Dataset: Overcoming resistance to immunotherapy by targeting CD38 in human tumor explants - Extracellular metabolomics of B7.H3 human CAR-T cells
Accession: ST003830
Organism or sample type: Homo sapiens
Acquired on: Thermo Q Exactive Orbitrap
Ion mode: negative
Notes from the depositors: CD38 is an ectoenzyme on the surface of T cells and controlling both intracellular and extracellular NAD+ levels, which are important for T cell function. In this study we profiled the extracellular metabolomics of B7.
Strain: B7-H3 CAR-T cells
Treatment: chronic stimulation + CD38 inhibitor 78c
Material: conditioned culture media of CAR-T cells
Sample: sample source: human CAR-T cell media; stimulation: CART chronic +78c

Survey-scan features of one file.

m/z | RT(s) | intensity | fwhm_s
107.050 | 128 | 2.6e6 | 10
170.028 | 128 | 8.6e5 | 8
263.627 | 128 | 7.4e5 | 7
180.030 | 128 | 5.2e5 | 7
333.206 | 128 | 3.3e5 | 7
195.113 | 130 | 1.7e6 | 7
506.160 | 130 | 1.4e6 | 6
301.121 | 130 | 1.2e6 | 9
319.075 | 130 | 1.2e6 | 7
159.102 | 130 | 9.0e5 | 7
242.012 | 130 | 8.9e5 | 7
319.228 | 130 | 7.5e5 | 8
149.072 | 130 | 7.4e5 | 8
188.006 | 130 | 7.3e5 | 8
173.118 | 130 | 5.4e5 | 7
165.103 | 130 | 5.0e5 | 8
155.086 | 130 | 4.4e5 | 6
418.042 | 130 | 3.9e5 | 6
264.984 | 130 | 3.2e5 | 9
230.012 | 130 | 2.9e5 | 7
183.004 | 130 | 2.6e5 | 7
248.092 | 131 | 2.4e6 | 6
464.301 | 131 | 2.3e6 | 7
297.134 | 131 | 1.9e6 | 6
349.086 | 131 | 1.8e6 | 8
538.131 | 131 | 1.4e6 | 5
487.121 | 131 | 9.9e5 | 6
127.076 | 131 | 7.5e5 | 7
196.098 | 131 | 7.3e5 | 7
145.087 | 131 | 7.2e5 | 6
684.219 | 131 | 6.9e5 | 5
386.208 | 131 | 6.0e5 | 5
285.126 | 131 | 5.4e5 | 5
221.154 | 131 | 5.1e5 | 7
229.098 | 131 | 4.6e5 | 9
190.051 | 131 | 4.5e5 | 7
512.268 | 131 | 4.0e5 | 6
313.119 | 131 | 3.5e5 | 8
245.104 | 131 | 3.4e5 | 10
269.139 | 131 | 3.3e5 | 8
233.039 | 131 | 3.3e5 | 8
201.113 | 131 | 3.2e5 | 7
511.102 | 131 | 3.2e5 | 8
480.144 | 131 | 3.2e5 | 5
207.041 | 131 | 2.8e5 | 8
200.986 | 131 | 2.8e5 | 10
215.082 | 131 | 2.7e5 | 5
680.198 | 132 | 2.5e6 | 6
237.124 | 132 | 2.4e6 | 10
147.056 | 132 | 2.3e6 | 8
504.147 | 132 | 2.0e6 | 6
178.087 | 132 | 1.5e6 | 8
245.129 | 132 | 1.4e6 | 6
372.100 | 132 | 1.3e6 | 6
174.056 | 132 | 1.2e6 | 8
152.108 | 132 | 1.2e6 | 6
473.204 | 132 | 1.0e6 | 6
157.087 | 132 | 1.0e6 | 6
215.093 | 132 | 1.0e6 | 8
213.124 | 132 | 9.9e5 | 8
391.124 | 132 | 7.7e5 | 8
231.589 | 132 | 6.9e5 | 5
255.630 | 132 | 6.9e5 | 6
247.108 | 132 | 6.8e5 | 5
164.083 | 132 | 6.6e5 | 9
82.041 | 132 | 6.4e5 | 7
183.102 | 132 | 6.4e5 | 7
464.186 | 132 | 6.3e5 | 6
279.080 | 132 | 6.0e5 | 5
273.170 | 132 | 5.8e5 | 8
177.030 | 132 | 5.5e5 | 16
188.083 | 132 | 5.4e5 | 13
236.038 | 132 | 5.3e5 | 5
124.051 | 132 | 5.1e5 | 8
137.072 | 132 | 5.0e5 | 10
548.146 | 132 | 4.6e5 | 6
91.030 | 132 | 4.4e5 | 13
381.211 | 132 | 4.4e5 | 7
186.092 | 132 | 4.3e5 | 5
135.067 | 132 | 4.2e5 | 5
97.040 | 132 | 4.2e5 | 8
80.965 | 132 | 4.1e5 | 189
309.100 | 132 | 3.8e5 | 8
408.123 | 132 | 3.7e5 | 5
170.118 | 132 | 3.6e5 | 13
175.025 | 132 | 3.5e5 | 10
154.087 | 132 | 3.4e5 | 11
339.156 | 132 | 3.4e5 | 7
462.286 | 132 | 3.3e5 | 9
163.076 | 132 | 3.2e5 | 10
125.035 | 132 | 3.2e5 | 9
265.083 | 132 | 3.1e5 | 7
127.051 | 132 | 3.1e5 | 11
207.077 | 132 | 3.0e5 | 9
178.051 | 132 | 3.0e5 | 10
111.056 | 132 | 3.0e5 | 27
241.144 | 132 | 2.9e5 | 7
79.957 | 132 | 2.8e5 | 9
263.067 | 132 | 2.7e5 | 7
236.092 | 133 | 1.1e6 | 12
149.060 | 133 | 8.2e5 | 20
80.012 | 133 | 5.6e5 | 38
588.177 | 133 | 5.5e5 | 13
477.118 | 133 | 4.4e5 | 9
474.077 | 133 | 3.9e5 | 6
95.025 | 133 | 3.6e5 | 8
231.088 | 133 | 3.4e5 | 7
151.984 | 133 | 3.0e5 | 9
185.027 | 133 | 2.7e5 | 14
202.108 | 134 | 2.1e6 | 29
100.985 | 134 | 1.3e6 | 237
153.017 | 134 | 3.5e5 | 10
238.108 | 134 | 2.6e5 | 15
175.062 | 135 | 2.8e6 | 7
147.067 | 135 | 2.7e6 | 9
166.054 | 135 | 2.7e6 | 236
130.041 | 135 | 2.6e6 | 8
172.958 | 135 | 2.5e6 | 5
122.036 | 135 | 2.4e6 | 7
198.078 | 135 | 2.4e6 | 7
109.040 | 135 | 2.4e6 | 8
173.083 | 135 | 2.2e6 | 9
120.056 | 135 | 2.1e6 | 7
134.036 | 135 | 2.1e6 | 8
186.078 | 135 | 2.1e6 | 8
189.078 | 135 | 2.0e6 | 7
162.067 | 135 | 1.9e6 | 7
200.093 | 135 | 1.9e6 | 8
172.063 | 135 | 1.8e6 | 6
150.067 | 135 | 1.7e6 | 8
162.960 | 135 | 1.6e6 | 5
210.078 | 135 | 1.5e6 | 12
144.056 | 135 | 1.5e6 | 9
214.073 | 135 | 1.4e6 | 9
201.078 | 135 | 1.4e6 | 7
216.089 | 135 | 1.4e6 | 7
228.089 | 135 | 1.4e6 | 5
146.072 | 135 | 1.3e6 | 7
187.062 | 135 | 1.3e6 | 7
185.083 | 135 | 1.2e6 | 8
161.047 | 135 | 1.2e6 | 5
212.094 | 135 | 1.2e6 | 8
160.051 | 135 | 1.1e6 | 7
105.046 | 135 | 1.0e6 | 8
232.924 | 135 | 9.6e5 | 6
154.947 | 135 | 9.5e5 | 5
183.067 | 135 | 9.1e5 | 6
119.025 | 135 | 9.0e5 | 7
237.088 | 135 | 9.0e5 | 8
133.040 | 135 | 8.8e5 | 24
149.046 | 135 | 8.8e5 | 9
203.093 | 135 | 8.7e5 | 6
178.062 | 135 | 8.1e5 | 7
242.104 | 135 | 8.1e5 | 7
155.036 | 135 | 7.1e5 | 10
179.057 | 135 | 7.1e5 | 9
169.098 | 135 | 6.0e5 | 148
223.073 | 135 | 5.6e5 | 9
107.025 | 135 | 5.0e5 | 8
122.967 | 135 | 4.6e5 | 9
213.077 | 135 | 4.1e5 | 7
149.994 | 135 | 3.8e5 | 142
170.047 | 135 | 3.5e5 | 14
204.078 | 135 | 3.2e5 | 8
110.036 | 135 | 2.8e5 | 10
123.020 | 135 | 2.6e5 | 18
154.022 | 136 | 4.1e5 | 12
226.018 | 138 | 1.7e6 | 9
391.082 | 138 | 1.2e6 | 9
407.076 | 138 | 6.6e5 | 9
153.016 | 138 | 3.2e5 | 7
135.051 | 139 | 6.6e5 | 21
138.056 | 139 | 5.7e5 | 17
135.060 | 139 | 4.4e5 | 23
253.046 | 140 | 1.1e6 | 20
144.045 | 140 | 9.8e5 | 10
136.053 | 140 | 7.4e5 | 12
475.110 | 141 | 2.9e6 | 21
107.061 | 141 | 2.0e6 | 25
491.105 | 141 | 5.9e5 | 20
122.025 | 141 | 4.5e5 | 35
108.045 | 141 | 3.4e5 | 21
122.044 | 142 | 3.6e5 | 21
259.033 | 143 | 7.7e5 | 25
167.046 | 143 | 6.1e5 | 29
232.924 | 143 | 6.0e5 | 5
129.060 | 143 | 4.4e5 | 20
229.023 | 143 | 4.0e5 | 24
112.985 | 145 | 1.7e6 | 13
150.043 | 145 | 9.1e5 | 24
123.045 | 145 | 6.1e5 | 9
145.014 | 145 | 5.6e5 | 13
129.051 | 145 | 4.6e5 | 16
191.082 | 145 | 3.6e5 | 15
115.003 | 145 | 3.4e5 | 16
137.061 | 146 | 2.6e5 | 24
139.051 | 147 | 6.1e5 | 16
152.035 | 147 | 5.2e5 | 20
137.108 | 147 | 3.7e5 | 17
125.024 | 148 | 2.2e6 | 10
167.119 | 148 | 2.1e6 | 16
176.071 | 148 | 2.0e6 | 31
76.970 | 148 | 1.5e6 | 38
199.007 | 148 | 1.5e6 | 15
174.056 | 148 | 1.4e6 | 12
137.035 | 148 | 7.0e5 | 27
135.062 | 148 | 6.0e5 | 24
232.064 | 148 | 4.3e5 | 28
162.894 | 149 | 8.1e5 | 9
132.057 | 149 | 7.1e5 | 7
148.051 | 149 | 5.6e5 | 7
163.062 | 149 | 5.6e5 | 7
108.021 | 149 | 2.6e5 | 5
160.897 | 150 | 7.1e5 | 9
149.001 | 151 | 2.6e6 | 10
118.904 | 151 | 1.6e6 | 12
116.907 | 151 | 1.5e6 | 12
113.024 | 151 | 5.2e5 | 12
120.901 | 151 | 5.1e5 | 12
182.082 | 151 | 4.8e5 | 28
184.025 | 151 | 3.5e5 | 20
164.891 | 151 | 2.6e5 | 10
184.098 | 153 | 4.2e5 | 32
138.019 | 153 | 3.4e5 | 22
137.024 | 153 | 3.2e5 | 17
206.082 | 153 | 2.7e5 | 36
228.033 | 154 | 5.7e5 | 21
171.012 | 156 | 2.2e6 | 14
74.025 | 156 | 7.1e5 | 28
92.021 | 156 | 6.4e5 | 10
74.991 | 156 | 5.7e5 | 10
241.073 | 157 | 6.5e5 | 17
169.014 | 160 | 2.8e5 | 13
129.019 | 161 | 1.6e6 | 21
131.071 | 161 | 8.5e5 | 23
165.055 | 161 | 6.8e5 | 20
239.019 | 161 | 6.5e5 | 13
179.046 | 161 | 5.8e5 | 36
393.041 | 161 | 3.3e5 | 19
194.905 | 161 | 3.3e5 | 39
83.014 | 162 | 5.4e5 | 9
321.091 | 162 | 4.3e5 | 25
172.098 | 162 | 3.1e5 | 36
132.057 | 167 | 1.0e6 | 5
121.052 | 167 | 6.0e5 | 5
171.067 | 167 | 5.2e5 | 5
130.041 | 167 | 3.4e5 | 9
154.998 | 168 | 7.8e5 | 12
200.093 | 168 | 5.2e5 | 29
214.048 | 168 | 4.3e5 | 23
154.051 | 169 | 1.3e6 | 22
212.056 | 169 | 5.7e5 | 22
217.035 | 169 | 5.4e5 | 15
209.093 | 169 | 3.8e5 | 19
204.051 | 169 | 2.6e5 | 17
193.062 | 170 | 4.6e5 | 21
241.119 | 170 | 3.0e5 | 32
158.082 | 171 | 2.1e6 | 28
139.007 | 171 | 2.0e6 | 14
226.018 | 171 | 1.9e6 | 10
76.970 | 171 | 1.5e6 | 43
242.012 | 171 | 1.2e6 | 13
144.030 | 171 | 1.0e6 | 16
211.072 | 171 | 6.7e5 | 15
84.009 | 171 | 6.6e5 | 27
105.019 | 172 | 7.8e5 | 12
232.924 | 172 | 6.0e5 | 6
163.051 | 172 | 5.5e5 | 31
220.065 | 172 | 5.4e5 | 27
109.029 | 175 | 7.0e5 | 12
209.045 | 176 | 8.2e5 | 21
87.009 | 177 | 9.7e5 | 10
72.009 | 177 | 3.0e5 | 9
116.035 | 178 | 1.3e6 | 9
153.067 | 178 | 1.1e6 | 28
225.051 | 178 | 5.3e5 | 18
178.059 | 178 | 4.0e5 | 20
194.049 | 178 | 3.4e5 | 17
128.017 | 178 | 2.8e5 | 21
247.045 | 178 | 2.8e5 | 16
123.056 | 179 | 2.5e6 | 22
209.056 | 179 | 1.4e6 | 35
181.062 | 179 | 1.1e6 | 32
188.093 | 179 | 7.5e5 | 21
136.040 | 179 | 5.6e5 | 22
249.088 | 179 | 3.4e5 | 14
225.040 | 179 | 3.0e5 | 32
91.055 | 179 | 2.9e5 | 16
191.046 | 179 | 2.8e5 | 29
144.045 | 180 | 7.0e5 | 16
200.033 | 180 | 6.9e5 | 16
156.066 | 180 | 5.2e5 | 22
203.002 | 180 | 3.5e5 | 12
172.025 | 180 | 3.5e5 | 14
297.025 | 180 | 2.7e5 | 15
258.007 | 182 | 4.0e5 | 12
357.061 | 182 | 4.0e5 | 20
345.145 | 182 | 3.7e5 | 42
197.009 | 182 | 3.3e5 | 9
288.054 | 182 | 2.7e5 | 21
158.925 | 182 | 2.6e5 | 13
423.123 | 183 | 2.0e6 | 25
211.058 | 183 | 5.4e5 | 22
223.072 | 183 | 5.0e5 | 28
195.041 | 184 | 8.2e5 | 16
165.019 | 184 | 3.9e5 | 36
245.093 | 184 | 3.7e5 | 17
190.054 | 184 | 2.9e5 | 21
121.024 | 184 | 2.7e5 | 7
188.035 | 185 | 9.7e5 | 16
186.040 | 185 | 4.4e5 | 13
205.035 | 185 | 3.5e5 | 27
165.078 | 186 | 6.2e5 | 14
293.106 | 186 | 3.7e5 | 17
526.185 | 186 | 3.3e5 | 39
139.051 | 187 | 5.1e5 | 24
189.040 | 187 | 3.2e5 | 15
376.034 | 189 | 1.0e6 | 17
777.183 | 189 | 7.7e5 | 12
353.085 | 190 | 5.2e5 | 17
177.018 | 190 | 4.1e5 | 13
707.108 | 190 | 2.9e5 | 9
803.177 | 190 | 2.8e5 | 6
111.009 | 191 | 2.4e6 | 3
648.999 | 191 | 3.2e5 | 13
107.036 | 192 | 2.3e6 | 5
729.089 | 192 | 2.3e6 | 13
132.056 | 192 | 8.5e5 | 5
110.024 | 192 | 8.1e5 | 13
121.052 | 192 | 7.5e5 | 6
682.210 | 192 | 7.1e5 | 16
232.924 | 192 | 6.8e5 | 3
391.005 | 192 | 6.4e5 | 17
88.264 | 192 | 5.9e5 | 15
415.023 | 192 | 5.7e5 | 18
163.062 | 192 | 5.7e5 | 5
122.036 | 192 | 5.3e5 | 5
161.045 | 192 | 4.7e5 | 24
365.081 | 192 | 4.5e5 | 21
136.051 | 192 | 4.4e5 | 6
171.067 | 192 | 4.3e5 | 5
95.061 | 192 | 3.6e5 | 13
159.067 | 192 | 3.6e5 | 7
175.062 | 192 | 3.4e5 | 6
377.026 | 192 | 2.9e5 | 10
214.035 | 192 | 2.6e5 | 16
154.014 | 193 | 2.2e6 | 12
176.038 | 193 | 1.8e6 | 18
125.035 | 193 | 1.4e6 | 13
328.151 | 193 | 1.3e6 | 30
198.040 | 193 | 8.9e5 | 21
354.029 | 193 | 4.0e5 | 15
123.902 | 193 | 3.7e5 | 38
79.957 | 193 | 3.4e5 | 16
285.025 | 193 | 2.8e5 | 13
565.122 | 193 | 2.7e5 | 17
705.160 | 194 | 1.3e6 | 15
256.046 | 194 | 3.9e5 | 23
226.017 | 194 | 3.8e5 | 10
83.014 | 197 | 1.8e6 | 9
199.025 | 198 | 4.7e5 | 34
300.108 | 199 | 2.8e5 | 19
189.068 | 200 | 1.1e6 | 35
369.043 | 200 | 2.7e5 | 34
242.012 | 201 | 6.6e5 | 12
144.066 | 201 | 5.8e5 | 26
166.998 | 202 | 2.1e6 | 14
257.030 | 202 | 9.2e5 | 13
257.114 | 202 | 6.6e5 | 25
223.024 | 202 | 6.1e5 | 20
379.143 | 202 | 6.0e5 | 34
203.002 | 202 | 3.8e5 | 12
237.051 | 202 | 3.0e5 | 43
152.986 | 202 | 2.6e5 | 10
264.087 | 204 | 7.2e5 | 19
71.014 | 204 | 3.6e5 | 54
135.030 | 206 | 9.4e5 | 10
198.954 | 206 | 5.3e5 | 159
161.009 | 206 | 4.0e5 | 12
117.019 | 207 | 6.7e5 | 15
124.991 | 207 | 5.7e5 | 10
258.921 | 207 | 5.4e5 | 125
119.035 | 207 | 2.9e5 | 56
238.072 | 207 | 2.8e5 | 19
217.035 | 208 | 2.0e6 | 16
133.042 | 208 | 6.1e5 | 27
188.002 | 209 | 5.5e5 | 19
168.030 | 209 | 4.2e5 | 20
232.065 | 211 | 7.2e5 | 23
139.076 | 211 | 3.3e5 | 12
298.913 | 211 | 2.6e5 | 54
281.089 | 214 | 4.6e5 | 19
147.030 | 214 | 2.7e5 | 24
87.045 | 215 | 2.1e6 | 20
193.062 | 215 | 8.0e5 | 31
107.061 | 215 | 6.5e5 | 17
255.098 | 215 | 5.1e5 | 24
200.056 | 215 | 5.1e5 | 29
284.041 | 215 | 5.0e5 | 19
163.062 | 215 | 4.1e5 | 5
